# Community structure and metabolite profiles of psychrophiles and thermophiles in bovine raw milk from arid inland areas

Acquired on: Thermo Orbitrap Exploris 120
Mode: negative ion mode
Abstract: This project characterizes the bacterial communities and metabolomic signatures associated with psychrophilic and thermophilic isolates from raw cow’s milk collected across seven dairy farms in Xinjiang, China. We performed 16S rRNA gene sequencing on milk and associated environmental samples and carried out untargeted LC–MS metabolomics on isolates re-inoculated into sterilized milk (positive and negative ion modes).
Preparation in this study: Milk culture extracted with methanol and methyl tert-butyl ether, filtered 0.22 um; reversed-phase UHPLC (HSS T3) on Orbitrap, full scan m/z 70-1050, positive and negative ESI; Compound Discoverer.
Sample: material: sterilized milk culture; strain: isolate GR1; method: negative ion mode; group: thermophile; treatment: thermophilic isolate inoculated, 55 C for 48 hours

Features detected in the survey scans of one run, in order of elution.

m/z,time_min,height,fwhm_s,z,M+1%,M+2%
449.0893,0.74,2.0e4,2,-,-,-
221.0444,0.74,1.7e4,2,-,-,-
174.8613,0.74,2.2e5,1,-,-,-
178.8594,0.74,2.1e5,1,-,-,-
257.8375,0.74,2.1e5,1,-,-,-
182.8620,0.74,1.7e5,1,-,-,-
257.0421,0.74,1.6e5,2,-,-,-
336.9023,0.74,1.5e5,1,-,-,-
146.0463,0.74,1.4e5,1,-,-,-
197.0226,0.74,1.4e5,2,-,-,-
144.8700,0.74,1.4e5,1,-,-,-
354.9125,0.74,1.3e5,1,1,37,-
235.8006,0.74,1.3e5,1,-,-,-
170.9973,0.74,1.3e5,1,-,-,-
157.9086,0.74,1.2e5,1,-,-,-
230.9603,0.74,1.2e5,1,-,-,-
179.8610,0.74,1.1e5,1,-,-,-
300.9997,0.74,1.1e5,2,-,-,-
485.1520,0.74,1.0e5,1,-,-,-
334.9016,0.74,1.0e5,1,-,-,-
352.9114,0.74,1.0e5,1,-,-,-
351.9135,0.74,9.0e4,1,-,-,-
335.9026,0.74,8.9e4,1,-,-,-
260.8334,0.74,8.7e4,2,-,-,-
348.9145,0.74,8.2e4,1,-,-,-
167.8348,0.74,7.9e4,1,-,-,-
350.9131,0.74,7.9e4,1,-,-,-
312.8566,0.74,6.9e4,2,-,-,-
332.9021,0.74,6.9e4,1,-,-,-
353.9127,0.74,6.7e4,1,-,-,-
153.0197,0.74,6.3e4,3,-,-,-
199.9542,0.74,6.0e4,2,-,-,-
188.0569,0.74,5.9e4,2,-,-,-
228.9647,0.74,5.2e4,1,-,-,-
414.9244,0.74,5.2e4,2,-,-,-
310.8555,0.74,5.1e4,2,-,-,-
172.0619,0.74,4.8e4,1,-,-,-
309.8567,0.74,4.8e4,2,-,-,-
154.8692,0.74,4.8e4,1,-,-,-
393.9142,0.74,4.4e4,3,-,-,-
134.0475,0.74,4.2e4,2,-,-,-
159.0302,0.74,4.2e4,3,-,-,-
219.0513,0.74,3.9e4,2,-,-,-
198.0889,0.74,3.5e4,1,-,-,-
158.0462,0.74,3.3e4,1,-,-,-
173.0561,0.74,3.2e4,1,-,-,-
408.9259,0.74,3.2e4,2,-,-,-
411.9248,0.74,3.2e4,1,-,-,-
395.9149,0.74,3.1e4,2,-,-,-
105.0197,0.74,3.1e4,1,-,-,-
139.8712,0.74,3.1e4,1,-,-,-
398.9164,0.74,3.0e4,2,-,-,-
221.0672,0.74,2.9e4,1,-,-,-
173.0096,0.74,2.8e4,2,-,-,-
189.0407,0.74,2.8e4,2,-,-,-
481.0629,0.74,2.7e4,1,-,-,-
308.8558,0.74,2.7e4,1,-,-,-
145.0146,0.74,2.7e4,1,-,-,-
152.8724,0.74,2.6e4,1,-,-,-
484.1682,0.74,2.5e4,1,-,-,-
379.9096,0.74,2.5e4,2,-,-,-
293.2129,0.74,2.2e4,5,-,-,-
392.9136,0.74,2.2e4,5,-,-,-
413.9255,0.74,1.8e4,2,-,-,-
154.9660,0.74,1.7e4,2,-,-,-
416.9268,0.74,1.7e4,4,-,-,-
165.0409,0.74,1.6e4,3,-,-,-
102.0200,0.74,1.6e4,3,-,-,-
126.0200,0.74,1.4e4,3,-,-,-
239.9455,0.75,2.0e5,2,-,-,-
193.8547,0.75,1.7e5,1,-,-,-
261.8224,0.75,1.6e5,1,-,-,-
257.8209,0.75,1.2e5,1,-,-,-
336.8514,0.75,9.1e4,2,-,-,-
334.8537,0.75,8.5e4,1,-,-,-
260.8207,0.75,8.0e4,1,-,-,-
138.8904,0.75,7.3e4,4,-,-,-
292.1047,0.75,6.6e4,1,-,-,-
774.2131,0.75,6.3e4,1,-,-,-
396.9138,0.75,5.5e4,5,-,-,-
611.1620,0.75,5.0e4,2,-,-,-
390.9152,0.75,4.4e4,3,-,-,-
115.0211,0.75,3.4e4,2,-,-,-
274.0938,0.75,3.2e4,1,-,-,-
229.0029,0.75,3.0e4,2,-,-,-
433.0425,0.75,2.8e4,2,-,-,-
124.9917,0.75,2.6e4,1,-,-,-
160.8423,0.75,2.6e4,2,-,-,-
193.8160,0.75,2.4e4,3,-,-,-
194.9940,0.75,1.8e4,1,-,-,-
205.0723,0.75,1.4e4,3,-,-,-
301.9082,0.75,1.9e5,1,1,20,-
319.9187,0.75,1.6e5,1,-,-,-
318.9224,0.75,1.5e5,1,-,-,-
171.9473,0.75,1.4e5,3,-,-,-
220.8733,0.75,1.0e5,1,-,-,-
140.9866,0.75,7.7e4,2,-,-,-
321.0070,0.75,6.9e4,3,-,-,-
773.2145,0.75,6.8e4,1,-,-,-
300.9120,0.75,6.8e4,1,-,-,-
